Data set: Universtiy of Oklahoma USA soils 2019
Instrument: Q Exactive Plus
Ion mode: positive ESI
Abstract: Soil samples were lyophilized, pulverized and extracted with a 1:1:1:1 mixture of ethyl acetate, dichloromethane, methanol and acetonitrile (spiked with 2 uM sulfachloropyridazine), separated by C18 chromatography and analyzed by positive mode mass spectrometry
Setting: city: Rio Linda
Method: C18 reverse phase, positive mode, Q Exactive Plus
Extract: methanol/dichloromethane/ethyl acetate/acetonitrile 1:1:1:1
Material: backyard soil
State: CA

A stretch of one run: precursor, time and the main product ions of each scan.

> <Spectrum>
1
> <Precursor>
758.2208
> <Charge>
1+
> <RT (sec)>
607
73.0474 <354>
91.0578 <780>
114.0735 <313>
149.0447 <216>
167.0551 <285>
221.0838 <94>
225.0424 <226>
239.0952 <184>
281.0508 <106>
283.0296 <168>
285.0093 <134>
299.0613 <999>
344.9765 <165>
355.0665 <176>
359.0251 <250>
415.0353 <152>
429.0866 <170>
503.1070 <105>

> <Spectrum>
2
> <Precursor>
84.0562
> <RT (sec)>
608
56.0502 <540>
57.0536 <999>
67.0297 <37>
67.0550 <44>
69.0580 <10>
84.0563 <623>

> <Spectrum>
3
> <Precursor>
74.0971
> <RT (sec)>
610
56.0502 <516>
57.0342 <40>
57.0705 <17>
74.0970 <999>

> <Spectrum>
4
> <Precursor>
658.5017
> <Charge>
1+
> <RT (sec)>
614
227.0925 <14>
304.1135 <13>
309.3606 <10>
322.1263 <23>
416.2411 <15>
434.2505 <139>
546.3773 <127>
617.5162 <11>
658.5006 <999>

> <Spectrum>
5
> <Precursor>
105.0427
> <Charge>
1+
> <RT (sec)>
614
55.0186 <233>
64.0188 <999>
93.0037 <31>
101.0137 <29>
105.0451 <744>

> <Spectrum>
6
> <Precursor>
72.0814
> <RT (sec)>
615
53.0393 <11>
54.0346 <10>
55.0186 <36>
55.0550 <254>
56.0501 <21>
57.0580 <110>
70.0657 <13>
72.0813 <999>

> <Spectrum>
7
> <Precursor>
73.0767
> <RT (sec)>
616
56.0502 <565>
58.0295 <7>
58.0614 <15>
73.0766 <999>

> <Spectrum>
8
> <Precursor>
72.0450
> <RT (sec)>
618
53.0394 <47>
54.0346 <40>
55.0186 <141>
55.0550 <999>
56.0503 <80>
57.0580 <411>
70.0655 <46>
72.0450 <440>

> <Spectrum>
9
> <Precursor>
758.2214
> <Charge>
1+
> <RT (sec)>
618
73.0474 <390>
91.0577 <821>
114.0735 <258>
149.0449 <217>
167.0554 <425>
225.0427 <318>
239.0949 <240>
266.9995 <101>
281.0504 <142>
283.0300 <155>
285.0085 <86>
299.0610 <999>
344.9748 <140>
355.0690 <185>
359.0273 <272>
415.0366 <152>
429.0882 <192>
503.1093 <104>

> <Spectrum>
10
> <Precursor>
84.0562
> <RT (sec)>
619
56.0502 <609>
57.0536 <999>
67.0297 <69>
67.0550 <69>
84.0562 <794>

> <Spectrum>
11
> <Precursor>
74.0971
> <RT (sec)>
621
56.0502 <580>
57.0342 <39>
57.0706 <20>
74.0970 <999>

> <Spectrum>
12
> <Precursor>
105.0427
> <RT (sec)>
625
55.0185 <270>
64.0188 <999>
82.9204 <25>
105.0450 <628>

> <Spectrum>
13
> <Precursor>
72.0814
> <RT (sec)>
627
53.0393 <13>
54.0345 <8>
55.0185 <43>
55.0549 <277>
56.0502 <18>
57.0580 <109>
70.0657 <14>
72.0813 <999>

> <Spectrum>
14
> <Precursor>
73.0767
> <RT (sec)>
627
56.0502 <629>
58.0614 <11>
73.0766 <999>

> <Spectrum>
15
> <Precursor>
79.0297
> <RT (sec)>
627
52.0190 <999>
61.0113 <20>
63.9984 <50>
65.8312 <11>
66.0343 <13>
71.6347 <12>
79.0295 <98>

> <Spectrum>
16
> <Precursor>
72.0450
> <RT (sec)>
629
53.0393 <35>
54.0346 <29>
55.0186 <142>
55.0550 <999>
56.0503 <82>
57.0580 <424>
70.0657 <52>
72.0450 <382>

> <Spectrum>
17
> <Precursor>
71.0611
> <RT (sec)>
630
54.0346 <341>
56.0503 <19>
57.1419 <11>
57.7370 <15>
58.0314 <12>
60.1006 <12>
66.8229 <13>
71.0609 <999>

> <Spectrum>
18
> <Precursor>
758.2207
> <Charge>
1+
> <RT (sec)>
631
73.0474 <464>
91.0578 <972>
114.0736 <341>
149.0446 <236>
167.0553 <441>
225.0427 <278>
239.0942 <204>
266.9992 <114>
268.9785 <101>
281.0507 <156>
283.0302 <200>
285.0098 <149>
299.0612 <999>
344.9749 <191>
355.0688 <147>
359.0281 <263>
415.0351 <133>
429.0881 <207>

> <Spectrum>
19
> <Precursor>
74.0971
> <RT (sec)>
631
56.0502 <451>
57.0342 <32>
57.0706 <21>
71.0832 <9>
74.0970 <999>

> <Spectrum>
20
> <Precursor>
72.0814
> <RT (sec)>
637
53.0393 <9>
54.0345 <9>
55.0186 <42>
55.0549 <284>
56.0502 <23>
57.0580 <114>
70.0657 <15>
72.0813 <999>

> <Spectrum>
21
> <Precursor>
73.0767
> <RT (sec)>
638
55.0549 <10>
56.0502 <641>
58.0614 <13>
71.1754 <19>
73.0766 <999>

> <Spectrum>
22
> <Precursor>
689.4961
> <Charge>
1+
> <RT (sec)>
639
70.9761 <118>
70.9993 <29>
353.1205 <33>
376.9380 <30>
465.2480 <107>
577.3666 <54>
689.4930 <999>

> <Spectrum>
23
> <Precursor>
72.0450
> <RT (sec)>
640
53.0393 <39>
54.0346 <35>
55.0186 <159>
55.0550 <999>
56.0502 <80>
57.0580 <460>
70.0657 <35>
72.0449 <356>

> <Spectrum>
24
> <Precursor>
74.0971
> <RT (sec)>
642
56.0502 <373>
57.0342 <19>
57.0706 <16>
74.0969 <999>

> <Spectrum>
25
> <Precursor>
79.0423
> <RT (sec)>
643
52.0189 <999>
61.0114 <13>
63.9984 <56>
66.0345 <36>
71.3700 <19>
79.0421 <122>

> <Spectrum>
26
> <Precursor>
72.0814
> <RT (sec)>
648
53.0393 <9>
55.0186 <49>
55.0550 <269>
56.0502 <24>
57.0580 <106>
70.0657 <16>
72.0813 <999>

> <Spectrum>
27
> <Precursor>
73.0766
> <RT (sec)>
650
55.0549 <10>
56.0502 <739>
56.0583 <96>
73.0765 <999>

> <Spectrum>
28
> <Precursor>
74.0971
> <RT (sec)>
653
56.0502 <327>
57.0343 <18>
57.0706 <14>
74.0970 <999>

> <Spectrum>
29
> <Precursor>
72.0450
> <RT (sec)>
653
53.0393 <41>
54.0346 <30>
55.0186 <197>
55.0550 <999>
56.0502 <88>
57.0580 <423>
70.0656 <46>
72.0450 <389>

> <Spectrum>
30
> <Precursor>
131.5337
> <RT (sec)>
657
57.0706 <33>
70.9411 <61>
70.9447 <29>
72.0815 <26>
86.0969 <999>
105.0452 <43>

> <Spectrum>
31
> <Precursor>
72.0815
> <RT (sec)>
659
53.0393 <9>
54.0345 <8>
55.0186 <72>
55.0550 <270>
56.0502 <16>
57.0580 <116>
70.0656 <13>
72.0814 <999>

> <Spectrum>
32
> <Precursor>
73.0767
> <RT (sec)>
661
56.0502 <814>
56.4192 <11>
58.0614 <12>
63.7444 <10>
65.6066 <10>
71.0243 <32>
73.0766 <999>

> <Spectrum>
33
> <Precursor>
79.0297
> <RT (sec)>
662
52.0189 <999>
61.0114 <16>
63.9984 <47>
66.0344 <20>
79.0297 <147>

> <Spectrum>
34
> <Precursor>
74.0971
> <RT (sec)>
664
56.0502 <335>
57.0342 <21>
57.0706 <15>
74.0970 <999>

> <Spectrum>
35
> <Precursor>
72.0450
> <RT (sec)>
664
53.0393 <32>
55.0186 <192>
55.0550 <999>
56.0502 <87>
57.0580 <413>
70.0656 <67>
72.0450 <347>

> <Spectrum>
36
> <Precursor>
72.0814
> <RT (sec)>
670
53.0393 <10>
54.0346 <8>
55.0186 <58>
55.0550 <261>
56.0502 <22>
57.0580 <117>
70.0658 <13>
72.0813 <999>

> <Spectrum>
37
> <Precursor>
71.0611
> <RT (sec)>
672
54.0346 <364>
56.0501 <19>
71.0610 <999>

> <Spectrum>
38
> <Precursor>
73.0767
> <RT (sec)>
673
56.0217 <10>
56.0502 <697>
58.0612 <8>
73.0766 <999>

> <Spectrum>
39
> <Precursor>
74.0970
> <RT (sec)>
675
56.0502 <307>
57.0342 <18>
57.0705 <13>
74.0970 <999>

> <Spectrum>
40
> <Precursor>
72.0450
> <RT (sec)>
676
53.0393 <40>
55.0186 <199>
55.0550 <999>
56.0502 <78>
57.0580 <407>
70.0657 <60>
72.0450 <343>

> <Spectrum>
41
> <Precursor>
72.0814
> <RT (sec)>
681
53.0393 <10>
54.0346 <11>
55.0186 <57>
55.0550 <269>
56.0502 <20>
57.0581 <102>
70.0655 <13>
72.0814 <999>

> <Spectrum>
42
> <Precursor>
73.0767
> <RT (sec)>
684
56.0502 <699>
58.0613 <15>
73.0765 <999>

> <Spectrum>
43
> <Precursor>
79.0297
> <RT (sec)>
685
52.0190 <999>
61.0113 <15>
63.9984 <77>
66.0346 <22>
79.0295 <109>

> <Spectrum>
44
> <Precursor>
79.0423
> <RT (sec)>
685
52.0189 <999>
61.0114 <15>
63.9984 <58>
66.0345 <32>
70.9267 <33>
79.0422 <123>

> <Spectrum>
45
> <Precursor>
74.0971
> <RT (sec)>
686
56.0502 <295>
57.0342 <15>
57.0706 <10>
74.0970 <999>

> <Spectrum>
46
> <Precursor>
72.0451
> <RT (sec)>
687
53.0394 <44>
54.0345 <29>
55.0186 <225>
55.0550 <999>
56.0502 <77>
57.0580 <414>
69.5231 <83>
70.0657 <45>
72.0450 <359>

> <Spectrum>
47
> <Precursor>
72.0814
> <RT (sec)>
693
53.0394 <9>
54.0346 <6>
55.0186 <60>
55.0550 <257>
56.0502 <21>
57.0580 <106>
70.0656 <14>
72.0814 <999>

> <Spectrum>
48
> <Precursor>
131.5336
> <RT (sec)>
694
69.0705 <45>
86.0969 <999>
105.0452 <35>

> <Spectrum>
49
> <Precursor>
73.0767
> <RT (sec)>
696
55.0550 <10>
56.0219 <10>
56.0502 <792>
58.0614 <14>
71.3128 <12>
73.0766 <999>

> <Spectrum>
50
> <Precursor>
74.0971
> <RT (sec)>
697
56.0502 <313>
57.0342 <18>
57.0706 <9>
74.0969 <999>

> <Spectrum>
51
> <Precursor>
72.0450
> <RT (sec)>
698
53.0394 <47>
54.0345 <26>
55.0186 <227>
55.0549 <999>
56.0502 <83>
57.0580 <434>
70.0656 <44>
72.0449 <350>

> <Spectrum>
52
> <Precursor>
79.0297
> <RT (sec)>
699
52.0190 <999>
53.0030 <14>
59.3534 <11>
61.0111 <12>
63.9985 <45>
66.0347 <19>
67.6256 <11>
79.0296 <121>

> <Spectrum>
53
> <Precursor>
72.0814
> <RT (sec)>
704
53.0393 <8>
55.0186 <75>
55.0550 <280>
56.0501 <19>
57.0580 <123>
70.0657 <17>
72.0813 <999>

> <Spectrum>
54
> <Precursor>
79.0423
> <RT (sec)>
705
52.0190 <999>
61.0112 <14>
63.9984 <54>
66.0345 <18>
79.0422 <177>

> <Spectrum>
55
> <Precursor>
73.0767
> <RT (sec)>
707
55.0550 <9>
56.0219 <13>
56.0502 <778>
58.0297 <10>
58.0613 <19>
65.8817 <11>
73.0766 <999>

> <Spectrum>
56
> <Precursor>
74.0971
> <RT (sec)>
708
56.0502 <290>
57.0343 <17>
57.0705 <10>
74.0970 <999>

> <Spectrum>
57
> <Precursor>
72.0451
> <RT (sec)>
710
53.0393 <32>
54.0345 <35>
55.0186 <290>
55.0550 <999>
56.0502 <85>
57.0580 <439>
70.0656 <58>
72.0450 <421>

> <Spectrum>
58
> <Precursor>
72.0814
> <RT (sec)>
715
53.0393 <10>
55.0186 <56>
55.0550 <276>
56.0502 <26>
57.0580 <118>
70.0656 <16>
72.0813 <999>

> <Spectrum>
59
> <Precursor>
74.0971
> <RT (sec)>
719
56.0502 <246>
57.0343 <15>
57.0706 <6>
74.0970 <999>

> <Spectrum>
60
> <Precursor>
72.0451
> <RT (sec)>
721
53.0393 <18>
54.0345 <42>
55.0185 <115>
55.0550 <999>
56.0502 <90>
57.0580 <401>
70.0657 <42>
72.0450 <431>

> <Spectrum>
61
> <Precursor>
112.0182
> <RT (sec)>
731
59.9311 <19>
70.9423 <23>
79.9968 <17>
88.0048 <53>
89.0024 <999>
97.0099 <55>
98.0076 <506>
99.0098 <12>
100.0112 <21>
101.0119 <17>
107.0130 <38>
112.0184 <65>

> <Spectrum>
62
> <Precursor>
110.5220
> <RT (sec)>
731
55.9351 <16>
68.9937 <14>
72.9376 <87>
77.9992 <140>
87.0045 <999>
88.0046 <205>
90.9480 <40>
96.0096 <107>
97.0098 <87>
99.0139 <54>
108.9585 <18>

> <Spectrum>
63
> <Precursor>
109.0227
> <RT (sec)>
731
67.9963 <10>
70.9423 <51>
71.9407 <43>
74.9981 <65>
77.0016 <136>
86.0068 <999>
88.9528 <30>
95.0121 <99>
98.0138 <102>
109.0227 <51>

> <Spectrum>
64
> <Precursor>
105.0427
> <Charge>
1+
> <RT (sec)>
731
55.9503 <46>
60.9584 <999>
72.0094 <47>
81.0149 <94>
90.0199 <76>
105.0449 <82>

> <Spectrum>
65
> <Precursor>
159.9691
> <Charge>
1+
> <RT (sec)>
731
56.9654 <60>
72.9377 <43>
84.9601 <999>
102.0222 <50>
102.9706 <189>
111.9683 <60>
113.9639 <85>
117.9597 <39>
118.9601 <49>
120.9811 <51>
125.9864 <101>
128.0192 <153>
129.0203 <200>
130.0165 <217>
131.9744 <51>
143.9968 <77>
152.0366 <62>
153.0321 <72>

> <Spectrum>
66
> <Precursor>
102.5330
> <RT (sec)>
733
56.9655 <999>
70.0130 <96>
79.0182 <319>
88.0235 <129>

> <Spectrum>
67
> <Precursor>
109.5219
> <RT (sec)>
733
72.9376 <45>
77.9993 <120>
86.0068 <32>
87.0044 <999>
90.9483 <28>
96.0096 <130>

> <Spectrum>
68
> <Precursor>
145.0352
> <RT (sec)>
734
60.9871 <26>
62.9297 <463>
78.9976 <38>
80.9400 <12>
84.9600 <18>
97.0079 <49>
103.9558 <147>
104.0088 <17>
120.0238 <10>
121.9662 <999>
122.0193 <488>
140.0298 <13>
145.0351 <74>

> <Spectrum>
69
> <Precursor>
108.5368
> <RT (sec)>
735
56.9656 <21>
70.9423 <49>
77.0016 <92>
85.0074 <20>
86.0068 <999>
88.9528 <22>
95.0120 <131>

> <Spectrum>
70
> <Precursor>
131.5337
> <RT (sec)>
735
60.9871 <21>
78.9976 <55>
80.9932 <46>
86.0968 <102>
90.9037 <15>
97.0079 <148>
99.0036 <545>
104.0088 <46>
120.0234 <27>
122.0193 <999>
126.9983 <12>

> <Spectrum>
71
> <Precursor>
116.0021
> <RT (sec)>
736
51.9407 <25>
56.9655 <479>
57.9355 <21>
58.0658 <23>
59.0610 <32>
60.0448 <25>
67.9355 <254>
70.0657 <999>
71.0496 <26>
72.0813 <19>
72.9378 <24>
74.0604 <41>
74.9382 <280>
88.0762 <33>
90.9479 <25>
92.9483 <157>
92.9996 <36>
98.0715 <19>

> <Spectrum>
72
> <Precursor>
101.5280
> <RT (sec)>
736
56.9654 <999>
59.0610 <17>
61.0078 <20>
70.0131 <211>
79.0183 <469>
88.0235 <86>
97.9916 <14>

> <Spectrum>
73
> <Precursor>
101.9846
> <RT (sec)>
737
56.9655 <999>
70.0131 <123>
79.0184 <545>
88.0235 <212>

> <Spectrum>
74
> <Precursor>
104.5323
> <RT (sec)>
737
58.0658 <22>
60.0814 <25>
60.9583 <999>
72.0095 <96>
81.0147 <371>
90.0199 <183>
97.0080 <36>
101.9846 <15>
